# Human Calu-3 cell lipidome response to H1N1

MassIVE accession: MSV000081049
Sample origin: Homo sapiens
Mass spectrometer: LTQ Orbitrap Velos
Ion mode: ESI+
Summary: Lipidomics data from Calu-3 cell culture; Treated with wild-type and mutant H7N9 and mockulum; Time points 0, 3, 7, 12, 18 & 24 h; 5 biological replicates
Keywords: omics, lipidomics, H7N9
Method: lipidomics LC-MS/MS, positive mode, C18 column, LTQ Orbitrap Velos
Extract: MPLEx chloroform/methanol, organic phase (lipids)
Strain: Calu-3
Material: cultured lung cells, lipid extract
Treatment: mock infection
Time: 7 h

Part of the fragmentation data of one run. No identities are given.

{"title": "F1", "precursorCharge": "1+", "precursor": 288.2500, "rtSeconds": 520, "peak_list": [[106.085, 999], [177.065, 55], [178.068, 171], [206.187, 36], [227.197, 391], [270.239, 51]]}

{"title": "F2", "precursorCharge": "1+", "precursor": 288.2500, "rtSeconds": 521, "peak_list": [[106.040, 999], [226.203, 36], [227.228, 521], [253.120, 52], [270.196, 282], [271.094, 146]]}

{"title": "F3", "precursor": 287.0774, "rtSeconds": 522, "peak_list": [[177.128, 999], [178.026, 59], [225.078, 45], [229.251, 34], [241.288, 51], [243.097, 82], [245.250, 33], [269.213, 217], [270.278, 115], [275.951, 41]]}

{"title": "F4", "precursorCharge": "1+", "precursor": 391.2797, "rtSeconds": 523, "peak_list": [[149.021, 999], [167.032, 81], [335.040, 188]]}

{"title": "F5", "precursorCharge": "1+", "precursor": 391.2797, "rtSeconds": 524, "peak_list": [[71.079, 66], [113.057, 239], [148.975, 792], [166.972, 170], [261.096, 201], [279.086, 999], [373.127, 42]]}

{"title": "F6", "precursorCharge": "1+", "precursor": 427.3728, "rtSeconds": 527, "peak_list": [[101.059, 485], [111.043, 999], [129.053, 708], [147.063, 49], [269.207, 60], [409.223, 87]]}

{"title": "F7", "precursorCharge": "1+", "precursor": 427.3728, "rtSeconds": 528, "peak_list": [[128.966, 140], [269.174, 999], [287.175, 244], [367.198, 36], [409.273, 80], [410.293, 47]]}

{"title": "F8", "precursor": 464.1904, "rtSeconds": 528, "peak_list": [[92.039, 177], [167.142, 231], [171.136, 999], [328.254, 168], [331.067, 173], [335.005, 428], [391.083, 717]]}

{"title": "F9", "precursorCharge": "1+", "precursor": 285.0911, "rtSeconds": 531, "peak_list": [[223.143, 113], [225.185, 99], [229.074, 99], [239.195, 336], [243.146, 164], [257.195, 207], [266.260, 115], [267.249, 999], [268.056, 323], [268.950, 216]]}

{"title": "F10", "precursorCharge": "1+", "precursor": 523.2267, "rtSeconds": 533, "peak_list": [[250.070, 59], [435.516, 76], [463.188, 183], [465.225, 552], [478.911, 119], [480.149, 107], [497.051, 96], [502.117, 58], [505.120, 999], [506.209, 228]]}

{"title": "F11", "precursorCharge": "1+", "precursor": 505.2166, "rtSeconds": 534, "peak_list": [[420.002, 107], [444.943, 150], [446.259, 94], [447.290, 245], [449.081, 302], [478.195, 109], [487.253, 584], [488.380, 999], [496.243, 184], [496.885, 93]]}

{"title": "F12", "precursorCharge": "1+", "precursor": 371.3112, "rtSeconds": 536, "peak_list": [[101.058, 135], [111.043, 300], [116.967, 241], [129.053, 289], [138.991, 47], [147.063, 43], [195.033, 999], [268.260, 237], [268.947, 96], [285.006, 42]]}

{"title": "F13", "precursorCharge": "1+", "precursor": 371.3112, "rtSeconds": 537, "peak_list": [[111.041, 43], [128.993, 220], [146.967, 196], [241.090, 299], [259.138, 999], [268.296, 130], [329.087, 78], [353.211, 117], [354.125, 48], [355.125, 150]]}

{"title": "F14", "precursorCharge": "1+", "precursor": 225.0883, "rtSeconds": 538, "peak_list": [[104.977, 249], [137.171, 65], [165.178, 66], [179.185, 78], [183.196, 70], [189.211, 200], [197.132, 305], [207.125, 999], [208.224, 44], [209.080, 76]]}

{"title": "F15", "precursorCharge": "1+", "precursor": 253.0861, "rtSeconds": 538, "peak_list": [[105.032, 308], [108.925, 44], [116.966, 39], [121.063, 110], [133.063, 999], [168.982, 64], [175.073, 55], [229.920, 128], [235.109, 83], [239.916, 34]]}

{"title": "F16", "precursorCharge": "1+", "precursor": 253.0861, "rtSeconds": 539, "peak_list": [[59.041, 58], [105.093, 47], [132.957, 118], [193.013, 148], [194.945, 283], [197.086, 50], [207.111, 60], [211.055, 208], [217.192, 255], [235.083, 999]]}

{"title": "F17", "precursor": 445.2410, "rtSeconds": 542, "peak_list": [[206.003, 222], [247.038, 144], [248.100, 114], [384.264, 184], [385.220, 371], [401.494, 129], [427.239, 741], [428.337, 330], [429.195, 999], [436.762, 307]]}

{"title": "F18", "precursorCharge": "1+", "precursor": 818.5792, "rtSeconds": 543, "peak_list": [[407.958, 77], [633.547, 999], [653.228, 45], [671.323, 36], [729.435, 139], [731.502, 240], [733.150, 38], [783.284, 627], [800.529, 37], [801.379, 58]]}

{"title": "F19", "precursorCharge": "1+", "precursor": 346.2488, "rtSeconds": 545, "peak_list": [[200.099, 443], [226.229, 387], [283.183, 205], [285.920, 279], [287.999, 324], [302.152, 235], [305.825, 187], [311.141, 346], [328.193, 940], [329.077, 999]]}

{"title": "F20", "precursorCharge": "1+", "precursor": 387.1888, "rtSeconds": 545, "peak_list": [[101.059, 42], [175.013, 472], [227.044, 39], [231.075, 159], [275.065, 211], [331.127, 999], [387.189, 31]]}

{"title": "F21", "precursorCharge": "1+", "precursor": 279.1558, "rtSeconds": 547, "peak_list": [[95.084, 323], [105.032, 319], [109.100, 352], [123.115, 254], [137.094, 252], [149.021, 999], [177.052, 416], [191.067, 669], [261.143, 810], [261.217, 450]]}

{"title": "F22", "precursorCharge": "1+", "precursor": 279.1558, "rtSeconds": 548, "peak_list": [[149.005, 227], [163.201, 56], [167.069, 81], [205.029, 999], [218.984, 121], [233.110, 85], [237.087, 65], [243.282, 115], [250.944, 81], [261.108, 915]]}

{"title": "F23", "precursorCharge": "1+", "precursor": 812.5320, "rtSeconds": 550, "peak_list": [[207.949, 875], [454.366, 75], [528.449, 58], [605.576, 999], [610.057, 51], [627.538, 683], [645.584, 97], [714.743, 476], [725.537, 997], [795.545, 43]]}

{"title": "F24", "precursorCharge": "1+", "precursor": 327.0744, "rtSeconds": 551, "peak_list": [[105.070, 458], [174.970, 101], [205.095, 157], [207.094, 80], [223.025, 239], [250.936, 999], [267.109, 97], [299.215, 63], [309.199, 335], [310.217, 98]]}

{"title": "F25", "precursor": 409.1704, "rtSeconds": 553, "peak_list": [[196.953, 104], [331.088, 442], [346.323, 86], [349.276, 232], [351.269, 149], [353.048, 88], [365.140, 109], [377.135, 779], [391.263, 999], [392.298, 386]]}

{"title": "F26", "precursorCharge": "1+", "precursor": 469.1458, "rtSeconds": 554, "peak_list": [[183.999, 119], [407.732, 68], [408.894, 81], [411.333, 126], [424.790, 75], [428.063, 113], [450.322, 458], [451.357, 478], [452.210, 68], [469.140, 999]]}

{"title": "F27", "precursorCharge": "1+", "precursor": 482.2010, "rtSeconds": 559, "peak_list": [[397.014, 37], [422.162, 62], [424.375, 42], [439.186, 38], [446.341, 41], [447.312, 36], [464.288, 145], [465.189, 999], [473.246, 59], [473.855, 80]]}

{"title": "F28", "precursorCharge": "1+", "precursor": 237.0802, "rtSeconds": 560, "peak_list": [[116.967, 868], [134.977, 108], [195.034, 999], [237.077, 47]]}

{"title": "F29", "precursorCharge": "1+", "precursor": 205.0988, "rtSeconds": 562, "peak_list": [[121.040, 120], [125.036, 47], [145.035, 270], [149.080, 999], [163.066, 135], [164.018, 641], [177.039, 95], [187.180, 860], [202.068, 324], [203.123, 147]]}

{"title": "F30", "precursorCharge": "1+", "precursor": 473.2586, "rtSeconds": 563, "peak_list": [[330.150, 256], [385.117, 192], [409.941, 248], [413.065, 539], [417.350, 265], [431.268, 222], [437.419, 238], [455.126, 528], [456.207, 999], [464.449, 230]]}

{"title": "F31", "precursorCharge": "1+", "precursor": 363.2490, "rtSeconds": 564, "peak_list": [[148.985, 157], [241.224, 69], [247.015, 999], [265.152, 158], [303.001, 71], [327.267, 39], [331.077, 36], [345.091, 200], [346.132, 49]]}

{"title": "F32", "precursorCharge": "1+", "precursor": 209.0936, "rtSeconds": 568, "peak_list": [[113.107, 51], [131.058, 131], [135.164, 60], [149.088, 86], [151.143, 117], [163.189, 57], [166.041, 86], [167.081, 84], [181.185, 152], [191.151, 999]]}

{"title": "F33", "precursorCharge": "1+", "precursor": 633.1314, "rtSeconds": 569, "peak_list": [[265.209, 287], [295.276, 175], [493.180, 429], [503.351, 205], [546.458, 212], [559.265, 200], [588.870, 293], [597.085, 224], [615.441, 999], [616.550, 567]]}

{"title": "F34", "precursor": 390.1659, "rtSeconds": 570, "peak_list": [[305.030, 34], [325.207, 109], [327.009, 30], [329.312, 111], [333.180, 153], [334.121, 218], [335.050, 70], [372.096, 999], [373.147, 150], [374.033, 33]]}

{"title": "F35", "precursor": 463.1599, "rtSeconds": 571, "peak_list": [[147.115, 83], [177.029, 40], [275.005, 467], [351.035, 472], [407.097, 999], [463.164, 217]]}

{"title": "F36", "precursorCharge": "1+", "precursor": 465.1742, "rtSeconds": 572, "peak_list": [[117.009, 56], [322.029, 64], [331.127, 317], [332.130, 906], [370.181, 172], [377.087, 125], [378.090, 351], [388.192, 558], [410.116, 93], [434.152, 999]]}

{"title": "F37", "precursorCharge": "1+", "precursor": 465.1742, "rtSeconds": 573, "peak_list": [[332.116, 33], [387.223, 44], [388.179, 787], [409.145, 90], [410.099, 330], [433.134, 41], [434.095, 999], [448.329, 77], [449.121, 502]]}

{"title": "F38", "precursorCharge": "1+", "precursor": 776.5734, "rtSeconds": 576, "peak_list": [[505.794, 41], [591.595, 999], [601.112, 69], [636.272, 201], [716.905, 46], [729.167, 38], [733.786, 147], [746.284, 38], [758.267, 49], [759.600, 58]]}

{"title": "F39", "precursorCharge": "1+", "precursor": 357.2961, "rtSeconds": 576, "peak_list": [[105.032, 667], [115.038, 963], [135.115, 63], [227.922, 151], [247.165, 90], [267.964, 411], [287.005, 87], [316.854, 999], [326.849, 316], [341.010, 76]]}

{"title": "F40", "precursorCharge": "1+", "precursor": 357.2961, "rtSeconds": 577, "peak_list": [[113.118, 77], [114.921, 369], [132.991, 187], [227.094, 160], [235.126, 92], [245.071, 999], [297.138, 57], [339.149, 403], [340.125, 50], [341.044, 160]]}

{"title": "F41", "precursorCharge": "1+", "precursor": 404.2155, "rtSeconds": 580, "peak_list": [[221.065, 137], [271.759, 114], [283.329, 180], [284.229, 196], [287.251, 91], [343.857, 299], [347.042, 87], [369.165, 204], [386.206, 889], [387.148, 999]]}

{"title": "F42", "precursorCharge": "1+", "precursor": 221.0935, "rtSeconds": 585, "peak_list": [[133.062, 118], [143.150, 215], [161.103, 340], [163.198, 125], [165.129, 153], [175.227, 430], [179.215, 146], [185.078, 105], [193.127, 524], [203.216, 999]]}

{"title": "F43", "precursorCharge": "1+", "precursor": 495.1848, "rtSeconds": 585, "peak_list": [[127.014, 106], [179.044, 125], [181.024, 323], [195.039, 98], [209.055, 67], [283.106, 186], [313.116, 555], [369.178, 999], [439.123, 985], [495.184, 799]]}

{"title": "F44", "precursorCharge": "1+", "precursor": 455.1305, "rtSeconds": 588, "peak_list": [[352.995, 205], [369.944, 188], [375.190, 641], [393.101, 187], [394.972, 587], [397.252, 251], [410.962, 283], [437.296, 875], [438.291, 501], [446.827, 999]]}

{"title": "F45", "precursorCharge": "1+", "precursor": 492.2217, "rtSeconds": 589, "peak_list": [[101.864, 192], [113.059, 271], [244.857, 235], [294.143, 189], [306.027, 163], [355.278, 160], [357.139, 179], [361.003, 185], [391.104, 999], [447.161, 448]]}

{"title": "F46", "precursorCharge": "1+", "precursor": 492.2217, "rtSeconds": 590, "peak_list": [[113.063, 212], [407.283, 183], [447.240, 999], [448.279, 382], [455.486, 231], [457.186, 287], [463.330, 256], [473.666, 335], [474.356, 750], [483.962, 276]]}

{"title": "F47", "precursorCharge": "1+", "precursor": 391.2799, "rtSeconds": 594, "peak_list": [[148.954, 881], [149.995, 411], [167.049, 251], [261.060, 166], [262.057, 200], [279.091, 458], [280.214, 999], [337.122, 160], [374.116, 359], [375.175, 154]]}

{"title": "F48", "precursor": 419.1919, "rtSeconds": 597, "peak_list": [[127.053, 422], [148.967, 144], [167.086, 58], [275.040, 999], [293.180, 350], [359.115, 48], [363.138, 76], [378.091, 41], [401.189, 293], [402.022, 118]]}

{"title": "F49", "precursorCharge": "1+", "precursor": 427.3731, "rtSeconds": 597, "peak_list": [[101.059, 566], [111.043, 999], [129.053, 668], [147.063, 78], [269.208, 41], [409.223, 167]]}

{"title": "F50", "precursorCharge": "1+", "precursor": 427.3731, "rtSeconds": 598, "peak_list": [[110.998, 40], [129.002, 135], [269.159, 999], [287.181, 251], [366.999, 129], [409.165, 76], [410.288, 48]]}

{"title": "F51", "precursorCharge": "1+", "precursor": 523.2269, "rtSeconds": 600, "peak_list": [[385.373, 43], [391.268, 46], [438.082, 58], [463.091, 137], [465.254, 999], [466.319, 46], [479.103, 42], [491.254, 67], [505.140, 692], [506.150, 108]]}

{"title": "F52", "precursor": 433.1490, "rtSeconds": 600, "peak_list": [[98.983, 580], [117.009, 41], [147.115, 41], [208.950, 124], [210.947, 156], [244.994, 84], [320.915, 24], [321.024, 68], [377.087, 162], [433.148, 999]]}

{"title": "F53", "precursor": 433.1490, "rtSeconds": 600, "peak_list": [[208.913, 66], [210.878, 80], [215.113, 39], [245.017, 55], [279.151, 66], [318.842, 112], [320.909, 999], [322.858, 730], [377.089, 322], [388.182, 147]]}

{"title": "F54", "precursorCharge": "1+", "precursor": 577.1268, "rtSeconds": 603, "peak_list": [[193.011, 322], [383.003, 305], [493.085, 231], [517.257, 332], [519.095, 281], [532.804, 408], [558.563, 560], [559.432, 999], [560.395, 953], [567.877, 241]]}

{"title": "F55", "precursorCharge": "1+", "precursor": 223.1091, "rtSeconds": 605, "peak_list": [[105.076, 120], [141.126, 40], [144.968, 173], [165.127, 91], [177.039, 317], [181.089, 133], [187.134, 117], [195.223, 102], [205.059, 999], [207.081, 158]]}

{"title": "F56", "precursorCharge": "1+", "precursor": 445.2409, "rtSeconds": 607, "peak_list": [[221.030, 145], [262.077, 86], [297.136, 98], [333.210, 287], [341.125, 153], [381.350, 108], [384.114, 281], [427.275, 355], [429.198, 999], [436.882, 283]]}

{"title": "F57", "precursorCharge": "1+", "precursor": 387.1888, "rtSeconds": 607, "peak_list": [[175.013, 129], [231.075, 84], [275.064, 97], [331.126, 999], [387.188, 106]]}

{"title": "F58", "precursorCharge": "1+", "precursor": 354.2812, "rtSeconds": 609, "peak_list": [[103.060, 999], [175.095, 833], [337.240, 544]]}

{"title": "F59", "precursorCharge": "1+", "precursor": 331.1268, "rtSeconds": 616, "peak_list": [[83.098, 65], [175.005, 480], [231.069, 335], [253.042, 281], [254.989, 81], [271.265, 290], [274.979, 999], [299.072, 100], [313.242, 340], [314.185, 79]]}

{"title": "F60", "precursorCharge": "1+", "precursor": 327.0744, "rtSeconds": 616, "peak_list": [[91.053, 105], [98.983, 38], [105.032, 421], [129.068, 92], [171.042, 21], [205.098, 19], [207.114, 97], [233.033, 29], [249.088, 104], [327.074, 999]]}

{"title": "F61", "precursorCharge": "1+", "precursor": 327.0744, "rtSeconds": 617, "peak_list": [[105.081, 287], [128.973, 74], [205.053, 265], [207.051, 999], [249.143, 102], [250.988, 186], [267.184, 38], [309.203, 140]]}

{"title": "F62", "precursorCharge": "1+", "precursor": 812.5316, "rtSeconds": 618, "peak_list": [[207.897, 745], [454.284, 72], [604.899, 47], [605.638, 999], [627.619, 750], [645.691, 35], [714.676, 518], [725.526, 859], [794.101, 48], [795.444, 46]]}

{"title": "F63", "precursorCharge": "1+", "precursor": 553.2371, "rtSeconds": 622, "peak_list": [[468.095, 162], [490.272, 192], [493.070, 260], [495.274, 999], [507.274, 130], [517.324, 100], [518.323, 103], [535.084, 625], [536.181, 508], [544.561, 297]]}

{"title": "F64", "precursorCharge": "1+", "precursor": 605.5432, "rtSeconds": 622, "peak_list": [[95.084, 462], [97.100, 271], [109.100, 332], [111.115, 137], [121.100, 182], [123.115, 138], [135.115, 203], [149.130, 84], [265.249, 210], [605.542, 999]]}

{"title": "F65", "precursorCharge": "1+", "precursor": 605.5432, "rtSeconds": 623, "peak_list": [[265.293, 324], [267.226, 322], [521.021, 194], [545.251, 519], [546.248, 328], [547.448, 651], [549.340, 271], [587.533, 819], [588.385, 999], [597.041, 236]]}

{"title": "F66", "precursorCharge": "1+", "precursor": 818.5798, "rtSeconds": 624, "peak_list": [[403.293, 31], [633.718, 999], [648.529, 32], [731.645, 258], [732.872, 58], [740.643, 38], [759.382, 36], [783.406, 126], [800.724, 35]]}

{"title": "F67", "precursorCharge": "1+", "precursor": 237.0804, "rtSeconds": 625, "peak_list": [[116.967, 999], [134.977, 110], [195.034, 755]]}

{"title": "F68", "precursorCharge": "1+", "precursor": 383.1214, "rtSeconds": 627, "peak_list": [[105.033, 40], [109.100, 64], [221.000, 31], [247.069, 999], [247.239, 64], [263.062, 42], [342.855, 33]]}

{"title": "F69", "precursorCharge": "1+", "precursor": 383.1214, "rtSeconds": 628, "peak_list": [[247.031, 999], [261.035, 498], [263.036, 42], [322.747, 44], [339.045, 52], [365.197, 203], [366.244, 31]]}

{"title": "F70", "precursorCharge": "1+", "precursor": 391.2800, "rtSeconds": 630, "peak_list": [[71.088, 63], [113.086, 286], [148.931, 833], [166.947, 198], [261.073, 208], [279.077, 999], [373.147, 97], [391.274, 48]]}

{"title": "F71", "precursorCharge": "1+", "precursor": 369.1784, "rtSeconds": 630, "peak_list": [[175.013, 63], [227.044, 33], [257.054, 204], [313.116, 999], [327.074, 104], [369.177, 41]]}

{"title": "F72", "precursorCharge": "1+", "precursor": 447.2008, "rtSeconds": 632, "peak_list": [[141.074, 31], [297.108, 38], [353.157, 576], [391.104, 999]]}

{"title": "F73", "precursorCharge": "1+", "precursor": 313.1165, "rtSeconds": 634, "peak_list": [[83.089, 269], [174.978, 202], [193.134, 153], [205.114, 195], [227.089, 79], [239.147, 69], [253.101, 120], [257.053, 999], [271.208, 104], [295.187, 168]]}

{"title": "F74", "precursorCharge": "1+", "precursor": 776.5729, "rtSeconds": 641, "peak_list": [[291.161, 58], [591.675, 999], [656.389, 60], [678.657, 86], [695.662, 65], [741.753, 58], [758.526, 113], [759.420, 118], [762.953, 53], [770.219, 69]]}

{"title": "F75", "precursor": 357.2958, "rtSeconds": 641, "peak_list": [[91.053, 161], [105.032, 536], [115.038, 641], [227.922, 222], [267.964, 331], [287.003, 78], [301.118, 66], [316.854, 999], [325.209, 61], [326.850, 259]]}

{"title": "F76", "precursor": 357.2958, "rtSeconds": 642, "peak_list": [[114.983, 401], [132.965, 179], [227.082, 152], [245.102, 999], [263.200, 110], [301.057, 126], [311.148, 95], [312.928, 98], [339.183, 268], [340.241, 88]]}

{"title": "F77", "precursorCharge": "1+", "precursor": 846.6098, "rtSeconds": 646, "peak_list": [[562.382, 59], [564.400, 101], [566.329, 70], [661.048, 100], [661.715, 999], [759.581, 105], [761.071, 58], [811.560, 40], [828.493, 151], [829.157, 41]]}

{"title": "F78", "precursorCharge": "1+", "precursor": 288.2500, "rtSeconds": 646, "peak_list": [[106.085, 999], [177.065, 43], [178.068, 129], [227.197, 398], [270.239, 41], [288.249, 159]]}

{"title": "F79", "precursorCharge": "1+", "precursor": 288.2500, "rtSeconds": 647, "peak_list": [[88.116, 187], [106.092, 999], [178.063, 39], [227.198, 374], [271.207, 61]]}

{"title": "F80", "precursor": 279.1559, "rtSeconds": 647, "peak_list": [[95.084, 640], [105.032, 410], [109.100, 579], [123.115, 432], [137.094, 288], [139.110, 263], [149.021, 999], [243.206, 438], [261.182, 275], [261.218, 653]]}

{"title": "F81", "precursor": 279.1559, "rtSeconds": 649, "peak_list": [[149.019, 187], [166.951, 70], [205.001, 999], [219.014, 126], [221.090, 30], [223.111, 33], [243.210, 60], [251.087, 79], [261.122, 365], [262.094, 31]]}

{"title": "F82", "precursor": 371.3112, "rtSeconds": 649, "peak_list": [[101.058, 102], [105.032, 221], [111.043, 215], [116.966, 140], [129.053, 272], [195.033, 999], [268.260, 204], [314.120, 101], [315.130, 308], [329.003, 110]]}

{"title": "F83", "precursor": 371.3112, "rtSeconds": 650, "peak_list": [[129.047, 202], [146.973, 199], [241.182, 271], [259.110, 969], [268.231, 164], [314.087, 233], [315.088, 999], [328.997, 106], [353.162, 238], [355.116, 178]]}

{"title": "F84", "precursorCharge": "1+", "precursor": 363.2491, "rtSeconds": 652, "peak_list": [[149.009, 170], [166.845, 58], [177.017, 46], [247.043, 999], [263.004, 46], [265.148, 316], [302.874, 70], [317.252, 201], [345.188, 307], [346.169, 73]]}

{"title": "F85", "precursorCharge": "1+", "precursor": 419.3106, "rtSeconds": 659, "peak_list": [[127.139, 514], [148.951, 128], [265.246, 52], [275.148, 999], [293.141, 513], [359.124, 86], [361.052, 63], [401.276, 190], [402.165, 91], [410.763, 240]]}

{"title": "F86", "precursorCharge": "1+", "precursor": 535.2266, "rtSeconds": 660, "peak_list": [[373.202, 130], [403.118, 485], [441.213, 308], [449.991, 153], [467.195, 999], [491.205, 162], [517.086, 652], [518.175, 244], [519.188, 205], [527.158, 158]]}

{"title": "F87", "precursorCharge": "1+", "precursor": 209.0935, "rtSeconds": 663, "peak_list": [[123.054, 86], [131.056, 251], [153.073, 253], [163.011, 137], [165.178, 113], [167.079, 63], [173.040, 86], [179.078, 85], [181.108, 68], [191.152, 999]]}

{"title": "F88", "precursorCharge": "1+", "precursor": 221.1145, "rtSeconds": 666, "peak_list": [[95.020, 117], [143.037, 99], [147.134, 150], [161.035, 176], [163.142, 176], [165.122, 338], [177.127, 78], [185.039, 170], [193.151, 597], [203.045, 999]]}

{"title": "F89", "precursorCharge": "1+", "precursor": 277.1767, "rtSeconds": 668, "peak_list": [[135.037, 110], [165.092, 106], [199.193, 118], [203.047, 126], [213.122, 110], [221.094, 999], [231.107, 329], [247.206, 86], [249.154, 158], [259.186, 787]]}

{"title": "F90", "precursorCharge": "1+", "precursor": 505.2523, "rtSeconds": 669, "peak_list": [[108.043, 232], [353.181, 48], [412.036, 36], [447.200, 999], [448.087, 30], [505.260, 40]]}

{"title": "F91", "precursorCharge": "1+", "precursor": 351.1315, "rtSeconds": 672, "peak_list": [[105.052, 66], [291.155, 93], [305.228, 322], [306.964, 60], [309.114, 111], [315.179, 82], [323.188, 57], [333.258, 473], [333.916, 65], [351.132, 999]]}

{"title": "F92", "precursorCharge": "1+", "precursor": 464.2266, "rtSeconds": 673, "peak_list": [[106.127, 169], [128.953, 176], [159.860, 170], [171.135, 999], [178.991, 171], [189.982, 165], [234.095, 319], [249.125, 225], [287.158, 183], [436.394, 166]]}

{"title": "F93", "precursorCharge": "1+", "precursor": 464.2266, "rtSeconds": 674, "peak_list": [[361.296, 96], [379.116, 102], [387.359, 120], [404.149, 160], [411.250, 79], [423.111, 188], [431.266, 74], [433.997, 101], [446.059, 619], [447.242, 999]]}

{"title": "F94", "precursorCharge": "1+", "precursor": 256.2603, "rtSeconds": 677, "peak_list": [[135.122, 49], [197.125, 53], [199.050, 101], [211.171, 37], [212.150, 36], [213.158, 35], [221.079, 44], [228.257, 56], [238.175, 999], [239.101, 358]]}

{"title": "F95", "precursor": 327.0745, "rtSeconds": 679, "peak_list": [[105.031, 51], [175.038, 76], [207.129, 322], [249.127, 61], [250.998, 999], [253.190, 98], [267.076, 78], [281.162, 69], [285.115, 70], [309.116, 294]]}

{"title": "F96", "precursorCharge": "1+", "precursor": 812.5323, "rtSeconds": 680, "peak_list": [[207.931, 763], [454.234, 99], [605.555, 814], [627.566, 661], [645.695, 60], [714.707, 414], [725.617, 999]]}

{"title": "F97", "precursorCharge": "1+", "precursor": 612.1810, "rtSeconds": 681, "peak_list": [[133.084, 235], [149.043, 194], [221.081, 315], [283.045, 183], [285.006, 305], [287.002, 231], [299.060, 186], [355.065, 711], [356.065, 360], [357.064, 999]]}

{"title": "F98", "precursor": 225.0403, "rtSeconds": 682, "peak_list": [[105.032, 999], [109.100, 61], [147.042, 93], [165.052, 57], [166.955, 170], [179.177, 77], [197.093, 69], [207.171, 122], [209.026, 167], [211.005, 86]]}

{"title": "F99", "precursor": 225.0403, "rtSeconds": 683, "peak_list": [[105.068, 314], [127.087, 50], [146.958, 35], [161.165, 54], [179.158, 167], [189.180, 194], [193.061, 51], [197.112, 49], [207.108, 999], [208.969, 523]]}

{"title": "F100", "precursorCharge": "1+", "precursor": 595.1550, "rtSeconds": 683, "peak_list": [[117.009, 999], [147.019, 47], [147.079, 52], [147.115, 169], [260.987, 40], [376.991, 64], [393.079, 40], [407.000, 650], [408.003, 45], [595.154, 253]]}
